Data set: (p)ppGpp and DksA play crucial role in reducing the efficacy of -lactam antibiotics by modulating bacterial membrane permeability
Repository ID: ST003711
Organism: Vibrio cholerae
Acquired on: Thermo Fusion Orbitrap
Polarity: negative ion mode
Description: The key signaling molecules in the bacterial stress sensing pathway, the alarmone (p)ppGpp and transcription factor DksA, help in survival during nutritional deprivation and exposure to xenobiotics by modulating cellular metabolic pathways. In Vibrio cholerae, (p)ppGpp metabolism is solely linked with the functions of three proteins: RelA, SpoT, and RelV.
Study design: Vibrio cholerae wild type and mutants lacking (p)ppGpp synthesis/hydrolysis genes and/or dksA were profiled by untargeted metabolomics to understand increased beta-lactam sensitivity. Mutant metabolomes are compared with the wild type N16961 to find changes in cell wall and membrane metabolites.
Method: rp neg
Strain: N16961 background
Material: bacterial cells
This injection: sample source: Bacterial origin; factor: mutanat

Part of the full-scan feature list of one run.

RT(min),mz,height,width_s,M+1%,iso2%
3.50,437.8485,2.9e3,28,-,-
3.53,259.9339,1.1e4,76,-,-
3.53,92.0076,1.1e4,67,-,-
3.53,277.0866,8.7e3,7,-,-
3.53,343.8937,5.8e3,53,-,-
3.53,343.8674,4.3e3,74,-,-
3.53,113.0002,2.8e3,11,-,-
3.56,367.0622,2.4e4,7,-,-
3.56,91.0142,2.1e4,30,-,-
3.56,418.0595,1.2e4,7,-,-
3.56,340.0433,1.0e4,7,-,-
3.56,238.9317,9.4e3,78,-,-
3.56,201.9061,8.3e3,159,-,-
3.56,283.0817,7.6e3,7,-,-
3.56,92.9278,5.8e3,124,-,-
3.56,362.9411,5.2e3,64,-,-
3.56,374.9068,3.9e3,32,-,-
3.56,387.8756,3.3e3,21,-,-
3.56,269.9066,3.3e3,35,-,-
3.59,90.9930,1.7e4,25,-,-
3.59,121.9439,1.5e4,122,-,-
3.59,652.0814,9.5e3,16,-,-
3.59,664.2687,8.4e3,12,-,-
3.59,361.8724,6.3e3,28,-,-
3.59,153.8684,3.4e3,39,-,-
3.59,219.9515,3.3e3,18,-,-
3.59,334.8803,2.9e3,14,-,-
3.59,304.9140,2.8e3,11,-,-
3.62,267.8481,2.9e4,156,-,-
3.62,263.0442,2.8e4,7,-,-
3.62,130.9835,1.1e4,76,-,-
3.62,265.0413,8.9e3,7,-,-
3.62,320.8865,6.2e3,76,-,-
3.62,458.2374,5.5e3,7,-,-
3.62,165.8943,4.0e3,16,-,-
3.62,297.8619,2.8e3,12,-,-
3.65,371.9012,2.5e4,81,-,-
3.65,333.9383,1.3e4,71,-,-
3.65,197.9632,1.2e4,80,-,-
3.65,394.8910,1.1e4,69,-,-
3.65,443.8656,1.1e4,65,-,-
3.65,157.0117,1.0e4,41,-,-
3.65,749.1330,9.3e3,25,-,-
3.65,533.1740,7.4e3,7,-,-
3.65,306.9194,7.4e3,62,-,-
3.65,155.0712,5.2e3,76,-,-
3.65,135.0309,4.8e3,41,-,-
3.65,257.9549,4.3e3,46,-,-
3.65,246.8645,4.3e3,48,-,-
3.65,462.8786,4.0e3,46,-,-
3.65,263.8557,3.9e3,57,-,-
3.65,182.9000,3.6e3,14,-,-
3.65,147.9700,2.8e3,9,-,-
3.68,117.0192,3.7e4,183,-,-
3.68,82.9717,3.5e4,23,-,-
3.68,221.8425,3.2e4,81,-,-
3.68,326.9036,1.4e4,81,-,-
3.68,136.8630,1.0e4,21,-,-
3.68,160.9760,9.3e3,163,-,-
3.68,401.9257,6.5e3,50,-,-
3.68,370.8864,5.3e3,71,-,-
3.68,193.0354,5.2e3,112,-,-
3.68,217.8501,4.4e3,48,-,-
3.68,257.9190,4.1e3,62,-,-
3.68,232.9445,3.4e3,19,-,-
3.71,316.9481,2.0e4,80,-,-
3.71,378.9186,1.1e4,67,-,-
3.71,320.9040,8.0e3,19,-,-
3.71,208.9367,5.5e3,73,-,-
3.71,282.8413,5.0e3,78,-,-
3.71,181.9174,4.8e3,96,-,-
3.71,244.9855,3.8e3,12,-,-
3.71,128.8779,3.6e3,16,-,-
3.71,168.9488,3.6e3,11,-,-
3.71,300.9024,3.1e3,14,-,-
3.74,191.8550,1.0e4,81,-,-
3.74,376.0666,9.0e3,7,-,-
3.74,168.8362,8.4e3,18,-,-
3.74,172.8301,7.5e3,23,-,-
3.74,143.8650,5.6e3,80,-,-
3.74,177.0404,5.3e3,53,-,-
3.74,173.5489,5.2e3,19,-,-
3.74,159.8785,5.2e3,80,-,-
3.74,174.0019,5.2e3,21,-,-
3.74,126.8808,4.9e3,76,-,-
3.74,160.8436,4.7e3,65,-,-
3.74,475.8374,3.4e3,16,-,-
3.74,212.8847,3.2e3,16,-,-
3.74,238.9372,3.1e3,25,-,-
3.74,174.8289,2.9e3,19,-,-
3.74,106.9435,2.6e3,12,-,-
3.77,127.0399,3.4e4,7,-,-
3.77,116.0351,2.8e4,76,-,-
3.77,289.9732,2.4e4,7,-,-
3.77,164.8360,2.0e4,67,-,-
3.77,307.8906,1.9e4,81,-,-
3.77,170.8332,1.5e4,21,-,-
3.77,158.8466,6.6e3,18,-,-
3.77,199.8869,6.1e3,80,-,-
3.77,546.6086,6.0e3,7,-,-
3.77,136.8944,5.4e3,16,-,-
3.77,94.9249,5.2e3,18,-,-
3.77,153.8999,5.2e3,21,-,-
3.77,256.8221,5.1e3,74,-,-
3.77,197.8522,4.4e3,48,-,-
3.77,166.8331,3.7e3,12,-,-
3.77,161.8756,3.2e3,18,-,-
3.80,115.9205,3.4e4,28,-,-
3.80,269.8452,7.5e3,83,-,-
3.80,452.9230,5.3e3,73,-,-
3.80,443.8311,4.9e3,73,-,-
3.80,274.1411,4.5e3,7,-,-
3.80,350.9285,3.8e3,35,-,-
3.80,112.0402,3.6e3,12,-,-
3.80,303.8962,3.4e3,12,-,-
3.83,242.9437,3.3e4,124,-,-
3.83,191.9462,2.9e4,127,-,-
3.83,258.9161,1.8e4,175,-,-
3.83,689.0880,1.5e4,23,-,-
3.83,310.9312,1.4e4,55,-,-
3.83,185.0455,6.6e3,16,-,-
3.83,238.1086,5.2e3,19,-,-
3.83,367.9067,4.5e3,55,-,-
3.83,199.0976,4.2e3,41,-,-
3.83,169.0869,4.0e3,44,-,-
3.83,139.0035,3.1e3,16,-,-
3.86,178.0873,6.3e3,19,-,-
3.86,102.0276,2.9e3,21,-,-
3.89,357.1055,1.1e4,9,-,-
3.89,385.1076,9.9e3,9,-,-
3.92,573.1277,3.3e4,5,-,-
3.92,68.9955,8.0e3,9,-,-
3.94,572.6247,2.2e4,7,-,-
3.94,635.1431,1.5e4,7,-,-
3.94,267.0211,1.1e4,7,-,-
3.94,126.0307,3.9e3,16,-,-
3.97,580.1301,3.3e4,7,-,-
3.97,412.0424,3.0e4,7,-,-
3.97,376.0665,2.9e4,9,-,-
3.97,259.0461,2.9e4,7,-,-
3.97,640.1349,2.8e4,7,-,-
3.97,400.0204,2.0e4,7,-,-
3.97,398.0536,1.5e4,7,-,-
3.97,380.0614,1.3e4,7,-,-
3.97,448.9888,1.3e4,7,-,-
3.97,366.0460,1.2e4,7,-,-
3.97,351.0684,6.8e3,14,-,-
4.00,476.9893,1.1e4,7,-,-
4.00,593.1562,5.7e3,9,-,-
4.00,90.7736,3.6e3,12,-,-
4.03,603.6614,3.8e4,16,44,-
4.03,878.1755,3.4e4,12,29,-
4.03,131.0348,3.3e4,11,-,-
4.03,200.0563,1.7e4,7,-,-
4.03,465.0397,1.6e4,16,44,-
4.03,163.9413,1.3e4,19,-,-
4.03,197.9024,1.2e4,71,-,-
4.03,900.1581,1.1e4,16,50,-
4.03,185.0454,9.3e3,5,-,-
4.03,289.8857,8.0e3,99,-,-
4.03,90.7731,5.3e3,30,-,-
4.03,387.1147,4.5e3,44,-,-
4.03,146.0457,3.8e3,25,-,-
4.03,617.2239,2.9e3,34,-,-
4.06,267.8481,2.8e4,27,-,-
4.06,371.9011,2.1e4,207,-,-
4.06,134.8647,1.9e4,188,-,-
4.06,127.0148,1.9e4,416,-,-
4.06,332.1466,1.8e4,5,-,-
4.06,352.8537,1.6e4,23,-,-
4.06,243.8994,1.5e4,25,-,-
4.06,227.8944,1.5e4,25,-,-
4.06,307.8906,1.2e4,25,-,-
4.06,224.9214,1.1e4,58,-,-
4.06,307.8561,8.6e3,25,-,-
4.06,277.8769,8.6e3,28,-,-
4.06,269.8452,6.9e3,85,-,-
4.06,226.9092,6.0e3,34,-,-
4.06,179.0349,5.5e3,35,-,-
4.06,931.0871,5.4e3,18,-,-
4.06,163.8468,5.3e3,18,-,-
4.06,91.2350,5.2e3,14,-,-
4.06,282.8413,5.0e3,80,-,-
4.06,167.8366,4.9e3,21,-,-
4.06,137.8989,3.8e3,12,-,-
4.06,248.8872,3.7e3,14,-,-
4.06,164.0352,3.4e3,27,-,-
4.06,162.8408,3.3e3,14,-,-
4.09,466.0871,1.6e4,7,-,-
4.09,179.9362,1.4e4,58,-,-
4.09,91.0143,1.4e4,14,-,-
4.09,150.9827,1.3e4,133,-,-
4.09,353.8961,1.3e4,25,-,-
4.09,127.8701,8.0e3,25,-,-
4.09,420.8413,7.8e3,28,-,-
4.09,172.8678,7.7e3,115,-,-
4.09,187.1088,7.0e3,12,-,-
4.09,187.8735,6.7e3,18,-,-
4.09,100.0038,5.9e3,85,-,-
4.09,253.8269,5.8e3,42,-,-
